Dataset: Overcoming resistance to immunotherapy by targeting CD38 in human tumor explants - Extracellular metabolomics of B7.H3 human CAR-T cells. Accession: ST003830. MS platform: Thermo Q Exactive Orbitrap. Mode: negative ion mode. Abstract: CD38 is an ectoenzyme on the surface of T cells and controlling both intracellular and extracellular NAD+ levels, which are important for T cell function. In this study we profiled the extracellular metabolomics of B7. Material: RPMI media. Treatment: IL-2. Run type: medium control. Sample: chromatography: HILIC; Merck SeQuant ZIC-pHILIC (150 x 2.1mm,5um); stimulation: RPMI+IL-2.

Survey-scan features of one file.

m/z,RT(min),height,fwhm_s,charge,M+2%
577.233,9.56,9.2e5,21,-,-
261.072,9.58,2.0e6,14,1,-
349.041,9.58,9.4e5,16,-,-
345.937,9.59,2.9e5,17,-,-
336.056,9.59,2.8e5,17,-,-
258.920,9.61,3.5e5,45,-,-
229.035,9.61,2.8e5,35,-,-
247.081,9.61,2.7e5,8,-,-
866.357,9.63,1.2e6,20,-,-
166.054,9.63,8.4e5,75,-,-
337.041,9.65,2.1e6,32,-,-
265.082,9.65,2.1e6,13,-,-
324.093,9.65,1.1e6,12,1,-
100.985,9.65,8.6e5,75,-,-
577.567,9.65,8.2e5,17,-,-
154.947,9.65,7.6e5,66,-,-
243.062,9.65,5.0e5,12,-,-
385.062,9.65,4.2e5,14,-,-
201.099,9.65,3.8e5,10,-,-
151.024,9.65,2.8e5,26,-,-
80.012,9.65,2.4e5,43,-,-
251.040,9.67,7.7e5,23,-,-
177.040,9.67,6.3e5,21,-,-
220.028,9.67,5.7e5,13,-,-
103.999,9.67,3.5e5,68,-,-
279.035,9.67,3.3e5,13,-,-
157.014,9.67,3.1e5,33,-,-
291.035,9.67,2.7e5,48,-,-
289.067,9.67,2.7e5,18,-,-
291.071,9.69,4.4e5,9,-,-
115.076,9.69,3.7e5,29,-,-
332.975,9.69,3.5e5,13,-,-
116.928,9.69,3.5e5,29,-,-
258.070,9.69,3.1e5,7,-,-
272.086,9.69,3.0e5,7,-,-
167.046,9.69,2.4e5,25,-,-
323.061,9.71,2.3e6,24,1,-
193.035,9.71,1.1e6,17,-,-
257.033,9.71,6.9e5,12,-,-
314.965,9.71,5.1e5,18,-,-
153.019,9.71,4.9e5,23,-,-
296.062,9.71,2.8e5,5,-,-
147.018,9.71,2.8e5,23,-,-
253.041,9.71,2.4e5,5,-,-
231.059,9.73,1.6e6,7,-,-
201.040,9.73,1.1e6,23,-,-
243.014,9.73,1.0e6,10,-,-
284.098,9.73,8.8e5,8,-,-
278.000,9.73,7.0e5,7,-,-
364.057,9.73,6.8e5,15,-,-
285.986,9.73,6.6e5,9,-,-
175.061,9.73,6.2e5,10,-,-
364.984,9.73,4.3e5,12,-,-
427.035,9.73,3.4e5,18,-,-
288.052,9.73,3.4e5,7,-,-
198.040,9.73,2.8e5,16,-,-
318.044,9.73,2.8e5,6,-,-
219.050,9.75,2.3e6,12,1,-
217.063,9.75,9.8e5,7,-,-
382.100,9.75,6.7e5,9,1,-
236.987,9.75,5.7e5,16,-,-
234.061,9.75,4.6e5,12,-,-
144.027,9.75,4.5e5,8,-,-
208.009,9.75,4.4e5,10,-,-
171.029,9.75,4.2e5,17,-,-
257.030,9.75,3.6e5,21,-,-
292.084,9.75,3.2e5,8,-,-
264.052,9.75,2.7e5,9,-,-
176.056,9.75,2.6e5,9,-,-
303.996,9.75,2.5e5,9,-,-
246.042,9.77,2.4e6,9,-,-
203.019,9.77,1.3e6,14,-,-
276.053,9.77,1.1e6,8,-,-
391.088,9.77,7.7e5,17,-,-
245.046,9.77,6.1e5,10,-,-
77.028,9.77,5.4e5,12,-,-
248.041,9.77,4.9e5,9,-,-
266.998,9.77,4.3e5,13,-,-
159.041,9.77,4.3e5,23,-,-
204.051,9.77,3.8e5,13,-,-
305.032,9.77,3.7e5,37,-,-
343.030,9.77,3.5e5,15,-,-
275.056,9.77,3.4e5,8,-,-
185.009,9.77,3.1e5,15,-,-
72.009,9.77,3.0e5,14,-,-
295.052,9.77,3.0e5,5,-,-
216.067,9.77,2.6e5,6,-,-
173.056,9.77,2.4e5,13,-,-
160.025,9.79,2.5e6,37,1,-
305.051,9.79,1.7e6,20,1,-
304.047,9.79,1.5e6,9,-,-
108.042,9.79,1.3e6,12,-,-
390.981,9.79,1.1e6,56,-,-
321.046,9.79,9.2e5,17,-,-
273.070,9.79,7.9e5,7,-,-
331.047,9.79,7.0e5,25,-,-
344.975,9.79,5.7e5,14,-,-
303.051,9.79,4.7e5,9,-,-
349.077,9.79,4.5e5,17,-,-
200.056,9.79,4.2e5,18,-,-
242.066,9.79,3.6e5,12,-,-
362.041,9.79,3.2e5,14,-,-
183.029,9.79,2.6e5,17,-,-
236.056,9.79,2.5e5,37,-,-
409.098,9.81,1.2e6,18,1,-
214.048,9.81,1.1e6,10,-,-
144.006,9.81,7.5e5,35,-,-
215.019,9.81,6.8e5,15,-,-
152.002,9.81,5.6e5,8,-,-
205.035,9.81,4.9e5,15,-,-
240.062,9.81,4.3e5,9,-,-
216.051,9.81,4.1e5,17,-,-
409.025,9.81,2.9e5,25,-,-
333.082,9.81,2.5e5,9,-,-
292.067,9.83,6.6e5,13,-,-
353.036,9.83,5.6e5,12,-,-
333.045,9.83,3.4e5,25,-,-
249.061,9.83,3.3e5,14,-,-
146.055,9.83,2.8e5,9,-,-
208.020,9.83,2.7e5,12,-,-
321.094,9.84,5.0e5,9,-,-
162.040,9.84,4.3e5,25,-,-
360.055,9.84,4.1e5,12,-,-
139.003,9.84,3.6e5,14,-,-
151.056,9.84,3.3e5,10,-,-
218.066,9.84,3.3e5,27,-,-
262.056,9.84,3.1e5,20,-,-
276.072,9.84,2.5e5,15,-,-
320.010,9.84,2.5e5,12,-,-
505.012,9.84,2.4e5,18,-,-
372.970,9.86,1.8e6,32,1,-
290.051,9.86,8.3e5,12,1,-
147.043,9.86,7.7e5,10,-,-
107.066,9.86,6.3e5,10,-,-
246.061,9.86,4.9e5,13,-,-
331.056,9.86,4.6e5,8,1,-
488.161,9.86,3.6e5,10,-,-
232.082,9.86,3.3e5,9,-,-
188.056,9.86,2.8e5,24,-,-
232.046,9.86,2.8e5,33,-,-
407.083,9.86,2.5e5,40,-,-
172.061,9.86,2.5e5,12,-,-
379.068,9.88,2.0e6,15,1,-
337.062,9.88,1.8e6,12,1,-
297.021,9.88,1.5e6,10,1,-
134.049,9.88,8.6e5,10,-,-
351.073,9.88,8.3e5,14,-,-
359.044,9.88,8.3e5,10,-,-
343.123,9.88,4.7e5,9,-,-
405.067,9.88,3.4e5,21,-,-
315.068,9.88,3.0e5,9,-,-
202.072,9.88,2.8e5,13,-,-
321.141,9.88,2.5e5,7,-,-
267.011,9.90,2.4e6,10,1,8
146.041,9.90,7.5e5,13,-,-
184.001,9.90,5.6e5,12,-,-
377.072,9.90,4.7e5,21,-,-
250.019,9.90,4.5e5,10,-,-
371.974,9.90,4.5e5,29,-,-
365.105,9.90,2.7e5,7,-,-
245.970,9.90,2.6e5,10,-,-
260.040,9.90,2.4e5,8,-,-
186.040,9.92,2.0e6,9,-,-
275.040,9.92,1.7e6,22,1,-
232.924,9.92,6.1e5,30,-,-
187.024,9.92,6.0e5,24,-,-
146.094,9.92,3.1e5,8,-,-
231.014,9.92,2.9e5,17,-,-
186.025,9.92,2.7e5,10,-,-
189.040,9.94,6.0e5,13,-,-
450.947,9.94,3.7e5,27,-,-
230.066,9.94,2.7e5,18,-,-
132.039,9.94,2.7e5,18,-,-
182.009,9.94,2.4e5,12,-,-
301.065,9.96,1.7e6,7,1,-
194.905,9.96,7.2e5,36,-,-
411.058,9.96,5.5e5,21,-,-
257.125,9.96,3.8e5,14,-,-
393.048,9.96,3.6e5,25,-,-
274.056,9.96,2.7e5,33,-,-
323.047,9.98,3.9e5,6,-,-
270.988,10.00,9.8e5,13,-,-
198.954,10.00,7.5e5,66,-,-
278.051,10.00,3.5e5,15,-,-
335.061,10.00,3.2e5,18,-,-
194.004,10.00,2.7e5,15,-,-
242.961,10.00,2.6e5,54,-,-
432.083,10.00,2.5e5,15,-,-
272.882,10.00,2.5e5,20,-,-
160.061,10.02,1.4e6,9,-,-
433.079,10.02,8.9e5,23,1,-
292.059,10.02,5.2e5,8,-,-
309.031,10.02,4.9e5,10,-,-
267.072,10.02,3.5e5,14,-,-
236.003,10.02,3.2e5,9,-,-
331.013,10.02,3.0e5,9,-,-
459.007,10.02,2.6e5,12,-,-
131.989,10.02,2.5e5,9,-,-
89.035,10.02,2.5e5,10,-,-
175.047,10.04,1.4e6,10,-,-
133.027,10.04,4.7e5,10,-,-
303.023,10.04,4.0e5,8,-,-
330.066,10.04,3.9e5,9,-,-
442.069,10.04,3.7e5,8,-,-
214.035,10.04,3.2e5,10,-,-
114.019,10.06,2.0e6,12,-,-
224.023,10.06,4.8e5,10,-,-
212.020,10.06,4.0e5,14,-,-
276.035,10.06,3.9e5,9,-,-
169.986,10.06,3.9e5,12,-,-
102.019,10.06,3.9e5,35,-,-
368.021,10.06,2.6e5,9,-,-
308.085,10.06,2.4e5,6,-,-
236.077,10.06,2.4e5,20,-,-
346.039,10.07,5.3e5,10,-,-
202.035,10.07,3.3e5,9,-,-
172.010,10.07,2.7e5,12,-,-
477.069,10.09,4.5e5,13,-,-
461.073,10.09,4.3e5,33,-,-
199.024,10.09,4.3e5,22,-,-
307.047,10.09,3.0e5,10,-,-
381.030,10.09,3.0e5,36,-,-
333.074,10.09,2.9e5,9,-,-
319.030,10.09,2.9e5,21,-,-
335.078,10.09,2.8e5,12,-,-
350.053,10.09,2.5e5,9,-,-
181.014,10.09,2.4e5,21,-,-
164.047,10.09,2.4e5,12,-,-
272.041,10.09,2.4e5,21,-,-
319.075,10.11,2.2e6,10,1,-
363.072,10.11,2.0e6,17,-,-
395.063,10.11,1.9e6,16,1,-
171.006,10.11,1.0e6,10,-,-
336.074,10.11,8.4e5,9,1,-
351.073,10.11,6.8e5,17,-,-
377.053,10.11,5.6e5,20,-,-
306.063,10.11,5.3e5,8,1,-
338.089,10.11,3.3e5,13,-,-
352.068,10.11,2.9e5,9,-,-
345.011,10.11,2.7e5,15,-,-
221.030,10.11,2.7e5,18,-,-
474.095,10.11,2.6e5,8,-,-
409.079,10.11,2.6e5,17,-,-
283.066,10.11,2.4e5,21,-,-
229.011,10.13,6.7e5,9,-,-
455.085,10.13,5.8e5,8,-,-
450.105,10.13,2.8e5,10,-,-
336.109,10.15,2.5e6,10,-,-
190.052,10.15,5.0e5,17,-,-
394.067,10.15,4.0e5,16,-,-
251.051,10.15,3.6e5,13,-,-
172.957,10.17,2.0e6,65,-,-
346.007,10.17,1.1e6,16,1,-
164.049,10.17,4.4e5,16,-,-
122.024,10.19,2.1e6,10,1,-
111.008,10.19,1.6e6,9,-,-
256.046,10.19,1.1e6,10,-,-
308.098,10.19,9.9e5,12,1,-
267.033,10.19,6.3e5,17,-,-
329.120,10.19,4.1e5,13,-,-
243.014,10.19,3.9e5,14,-,-
285.095,10.19,3.4e5,12,-,-
275.955,10.19,2.4e5,8,-,-
127.999,10.21,1.5e6,55,-,-
338.021,10.21,3.3e5,10,-,-
506.172,10.21,2.6e5,14,-,-
351.102,10.23,2.3e6,10,1,-
364.985,10.23,4.3e5,12,-,-
100.988,10.23,3.2e5,25,-,-
538.146,10.23,2.9e5,10,-,-
338.044,10.23,2.8e5,20,-,-
442.961,10.23,2.5e5,16,-,-
202.012,10.23,2.5e5,16,-,-
227.019,10.23,2.4e5,10,-,-
268.029,10.25,2.2e6,17,-,-
186.038,10.25,2.1e6,15,-,-
193.035,10.27,3.5e5,14,-,-
341.108,10.27,3.4e5,24,-,-
367.075,10.27,3.1e5,20,-,-
208.028,10.29,9.2e5,17,-,-
378.065,10.29,8.2e5,14,-,-
355.051,10.29,5.7e5,14,-,-
279.035,10.29,2.6e5,12,-,-
221.066,10.29,2.4e5,21,-,-
219.050,10.31,7.9e5,12,-,-
316.064,10.31,6.4e5,10,-,-
371.046,10.31,4.8e5,16,-,-
396.076,10.31,4.2e5,8,1,-
73.029,10.33,2.3e6,32,-,-
381.083,10.33,7.8e5,13,-,-
389.985,10.33,3.6e5,22,-,-
466.131,10.33,2.5e5,9,-,-
392.063,10.34,2.6e5,20,-,-
83.014,10.36,1.8e6,12,-,-
91.022,10.36,5.2e5,78,-,-
274.002,10.36,3.6e5,13,-,-
339.056,10.36,3.5e5,21,-,-
117.024,10.36,2.8e5,6,-,-
363.037,10.38,1.4e6,25,-,-
296.037,10.38,1.1e6,20,-,-
365.053,10.38,8.9e5,21,1,-
228.051,10.38,5.4e5,21,-,-
346.046,10.38,3.6e5,17,-,-
290.944,10.38,3.2e5,15,-,-
421.002,10.38,2.6e5,14,-,-
340.124,10.38,2.4e5,13,-,-
299.038,10.40,4.4e5,16,-,-
251.017,10.40,4.3e5,16,-,-
351.037,10.40,4.3e5,14,-,-
446.074,10.40,2.7e5,16,-,-
395.027,10.42,7.3e5,10,-,-
486.023,10.42,5.0e5,13,-,-
228.944,10.42,4.6e5,12,-,-
116.983,10.42,4.3e5,17,-,-
436.053,10.42,4.0e5,14,-,-
258.038,10.42,3.9e5,12,-,-
250.986,10.42,3.7e5,18,-,-
333.027,10.42,3.1e5,16,-,-
347.042,10.44,1.1e6,15,-,-
191.010,10.44,8.9e5,7,-,-
147.023,10.44,6.8e5,9,-,-
293.996,10.44,6.4e5,18,-,-
362.041,10.44,4.5e5,24,-,-
418.043,10.44,4.3e5,15,-,-
319.047,10.44,4.0e5,18,-,-
364.057,10.44,3.4e5,20,-,-
637.048,10.44,3.4e5,13,-,-
168.954,10.44,3.3e5,14,-,-
380.051,10.44,3.2e5,18,-,-
468.958,10.44,2.6e5,54,-,-
152.980,10.46,2.5e6,16,1,-
294.993,10.46,2.3e6,20,-,-
76.970,10.46,1.9e6,97,-,-
217.015,10.46,1.8e6,16,-,-
95.980,10.46,1.8e6,98,-,-
487.019,10.46,1.5e6,15,1,-
405.028,10.46,1.5e6,16,-,-
505.030,10.46,1.2e6,13,-,-
381.048,10.46,1.2e6,20,-,-
96.977,10.46,1.1e6,69,-,-
385.051,10.46,8.8e5,17,1,-
361.038,10.46,8.1e5,16,-,-
211.034,10.46,7.6e5,17,-,-
216.019,10.46,5.8e5,15,-,-
129.014,10.46,5.5e5,18,-,-
208.046,10.46,5.4e5,16,-,-
397.042,10.46,5.0e5,14,-,-
113.005,10.46,4.8e5,17,-,-
173.026,10.46,4.6e5,16,-,-
655.059,10.46,3.8e5,9,-,-
146.975,10.46,3.8e5,14,-,-
504.033,10.46,3.7e5,10,-,-
312.007,10.46,3.5e5,15,-,-
558.061,10.46,3.5e5,13,-,-
583.059,10.46,3.3e5,8,-,-
619.038,10.46,3.2e5,10,-,-
301.017,10.46,3.2e5,8,-,-
601.069,10.46,2.6e5,14,-,-
441.049,10.48,1.5e6,15,1,-
502.979,10.48,1.3e6,12,1,-
149.034,10.48,1.2e6,18,-,-
559.058,10.48,9.4e5,9,1,-
520.990,10.48,9.3e5,10,1,-
213.001,10.48,6.7e5,15,-,-
129.023,10.48,5.2e5,17,-,-
216.051,10.48,4.4e5,17,-,-
423.058,10.48,2.9e5,17,-,-
599.018,10.48,2.7e5,12,-,-
538.999,10.48,2.6e5,7,-,-
293.012,10.48,2.4e5,14,-,-
343.028,10.50,1.2e6,16,-,-
245.030,10.50,1.1e6,14,-,-
313.003,10.50,1.0e6,18,-,-
281.027,10.50,7.7e5,16,-,-
439.012,10.50,3.9e5,10,-,-
461.023,10.50,3.7e5,14,-,-
423.056,10.50,3.2e5,8,-,-
253.049,10.50,2.8e5,8,-,-
423.038,10.52,2.4e6,16,-,-
102.027,10.52,1.4e6,25,-,-
130.998,10.52,1.2e6,21,-,-
523.040,10.52,3.0e5,9,-,-
251.003,10.52,3.0e5,22,-,-
188.986,10.52,2.6e5,16,-,-
101.020,10.52,2.5e5,9,-,-
399.041,10.54,7.9e5,10,-,-
443.013,10.56,2.0e6,13,1,-
431.043,10.56,1.2e6,7,-,-
453.025,10.56,1.1e6,7,-,-
387.053,10.56,1.0e6,8,-,-
147.036,10.56,8.6e5,21,-,-
129.024,10.56,6.4e5,17,-,-
471.035,10.56,5.3e5,7,-,-
228.996,10.56,4.9e5,9,-,-
86.033,10.56,3.8e5,20,-,-
475.006,10.56,3.2e5,7,-,-
129.012,10.56,2.8e5,9,-,-
190.950,10.56,2.6e5,14,-,-
233.077,10.56,2.4e5,6,-,-
240.015,10.57,1.0e6,12,-,-
